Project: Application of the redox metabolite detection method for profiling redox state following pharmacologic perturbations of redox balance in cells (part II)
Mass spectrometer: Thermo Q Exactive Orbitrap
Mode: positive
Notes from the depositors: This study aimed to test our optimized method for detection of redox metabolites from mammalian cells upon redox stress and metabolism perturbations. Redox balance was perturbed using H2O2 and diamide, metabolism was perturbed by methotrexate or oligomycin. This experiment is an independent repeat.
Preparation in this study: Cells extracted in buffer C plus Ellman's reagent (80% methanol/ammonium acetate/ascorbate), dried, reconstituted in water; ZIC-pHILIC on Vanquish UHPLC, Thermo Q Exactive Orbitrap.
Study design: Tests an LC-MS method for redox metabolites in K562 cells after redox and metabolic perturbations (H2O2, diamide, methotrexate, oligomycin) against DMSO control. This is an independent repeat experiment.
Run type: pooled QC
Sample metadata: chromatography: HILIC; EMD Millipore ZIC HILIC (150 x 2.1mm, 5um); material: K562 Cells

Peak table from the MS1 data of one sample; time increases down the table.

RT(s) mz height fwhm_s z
1186 414.743 1.1e6 20 -
1186 180.871 6.3e5 22 -
1186 476.743 6.2e5 17 -
1186 514.699 5.1e5 20 1
1186 576.699 4.7e5 22 -
1186 416.741 4.5e5 20 -
1186 243.980 4.4e5 31 -
1186 676.654 4.0e5 22 -
1186 138.919 4.0e5 26 -
1186 638.699 3.5e5 22 -
1186 338.831 3.1e5 17 -
1186 552.655 2.8e5 22 -
1186 318.782 2.2e5 17 -
1186 454.697 2.2e5 20 -
1186 640.697 2.2e5 20 -
1186 714.610 2.1e5 22 -
1186 198.922 2.0e5 33 -
1186 678.653 1.9e5 22 -
1186 616.652 1.9e5 22 -
1186 536.682 1.9e5 33 -
1186 574.636 1.7e5 31 -
1186 508.665 1.7e5 22 -
1186 652.611 1.6e5 24 -
1186 438.787 1.5e5 20 -
1186 778.609 1.4e5 20 -
1186 592.609 1.4e5 22 -
1186 752.566 1.3e5 24 -
1186 654.609 1.3e5 20 -
1186 798.593 1.2e5 31 -
1186 736.592 1.2e5 33 -
1186 194.877 1.1e5 39 -
1186 538.744 1.1e5 20 -
1186 852.522 1.1e5 22 -
1186 800.591 1.0e5 31 -
1186 340.829 9.8e4 20 -
1186 494.690 9.2e4 26 -
1186 576.635 8.8e4 31 -
1186 624.724 7.7e4 20 -
1186 914.523 7.4e4 22 -
1186 876.569 7.2e4 17 -
1186 140.917 7.2e4 20 -
1186 662.680 6.9e4 20 -
1186 212.851 6.8e4 44 -
1186 700.636 6.8e4 26 -
1186 280.827 6.8e4 13 -
1186 380.783 6.6e4 13 -
1186 638.635 6.6e4 17 -
1186 680.653 6.5e4 22 -
1186 171.099 6.5e4 59 -
1186 688.644 6.5e4 22 -
1186 818.565 6.3e4 28 -
1186 690.565 6.2e4 15 -
1186 765.586 6.2e4 13 -
1186 336.810 6.1e4 37 -
1186 938.500 5.9e4 24 -
1186 198.898 5.8e4 24 -
1186 645.654 5.8e4 11 -
1186 596.676 5.7e4 9 -
1186 900.546 5.5e4 31 -
1186 738.622 5.3e4 20 -
1186 518.697 5.1e4 17 -
1186 746.609 4.9e4 20 -
1189 452.698 4.2e5 22 -
1189 176.867 2.7e5 17 -
1189 578.697 2.4e5 20 -
1189 176.869 2.3e5 20 -
1189 277.094 1.7e5 39 -
1189 660.681 1.4e5 35 -
1189 232.040 1.4e5 41 -
1189 716.608 1.3e5 22 -
1189 754.564 1.1e5 24 -
1189 254.864 9.3e4 41 -
1189 236.837 8.5e4 17 -
1189 176.886 8.4e4 15 -
1189 674.590 5.8e4 35 -
1189 656.607 5.7e4 15 -
1189 178.865 5.4e4 17 -
1189 526.690 5.3e4 22 -
1189 94.926 5.3e4 13 -
1189 176.812 5.2e4 13 -
1189 657.644 5.2e4 24 -
1191 614.654 2.9e5 22 1
1191 478.741 2.4e5 20 -
1191 590.610 1.8e5 20 -
1191 554.653 1.6e5 22 -
1191 814.567 1.6e5 24 -
1191 816.566 1.3e5 26 -
1191 374.749 1.2e5 20 -
1191 234.865 1.1e5 39 -
1191 854.521 8.8e4 24 -
1191 440.785 6.9e4 20 -
1191 533.677 6.4e4 22 -
1191 545.667 6.2e4 24 -
1191 176.862 6.0e4 9 -
1191 332.788 5.6e4 41 -
1191 738.654 5.5e4 15 -
1191 421.173 5.4e4 26 -
1191 544.668 5.4e4 15 -
1191 290.831 5.2e4 35 -
1191 618.652 4.9e4 17 -
1193 776.610 1.9e5 24 -
1193 510.663 9.0e4 20 -
1193 172.919 8.6e4 46 -
1193 715.609 7.2e4 22 -
1193 790.521 6.6e4 22 -
1193 757.599 6.1e4 17 -
1193 707.623 6.0e4 11 -
1193 250.807 5.8e4 39 -
1193 180.877 5.8e4 15 -
1193 152.920 5.5e4 37 -
1193 792.520 5.3e4 13 -
1193 878.564 5.2e4 15 -
1193 692.562 4.9e4 22 -
1195 222.108 7.9e4 20 -
1195 553.655 7.5e4 9 -
1195 288.006 6.9e4 35 -
1195 665.632 6.3e4 11 -
1195 916.523 6.2e4 17 -
1195 603.632 6.1e4 13 -
1195 954.475 5.6e4 15 -
1195 677.655 5.1e4 20 -
1195 556.650 4.8e4 9 -
1197 174.896 5.9e4 46 -
1200 838.546 6.2e4 17 -
1202 146.159 5.9e4 35 -
1206 782.617 4.8e4 9 -
1208 482.751 5.6e4 22 -
1213 542.690 7.1e4 13 -
1213 340.803 6.9e4 18 -
1213 476.717 5.6e4 24 -
1213 438.750 4.8e4 20 -
1215 274.858 6.2e4 20 -
1215 460.743 5.2e4 20 -
1217 282.839 3.8e5 22 -
1217 322.831 1.5e5 20 -
1217 218.891 9.1e4 24 -
1217 404.777 8.8e4 18 -
1217 284.837 8.3e4 20 -
1217 238.890 6.1e4 22 -
1217 234.833 5.3e4 20 -
1217 444.769 5.3e4 18 -
1219 200.894 1.9e5 24 -
1219 258.884 6.9e4 24 -
1219 388.803 5.7e4 20 -
1219 356.804 5.6e4 24 -
1219 316.814 5.3e4 20 -
1221 156.945 7.1e4 42 -
1221 709.932 4.7e4 9 -
1224 196.878 7.1e4 24 -
1224 146.159 4.9e4 11 -
1224 406.802 4.7e4 20 -
1226 266.865 2.5e5 22 -
1226 306.857 1.2e5 22 -
1226 119.085 1.1e5 15 -
1226 300.840 6.6e4 22 -
1226 324.857 5.2e4 35 -
1226 218.860 5.2e4 26 -
1226 234.922 5.0e4 28 -
1228 234.869 8.4e4 24 -
1228 146.159 5.2e4 15 -
1228 222.917 4.8e4 20 -
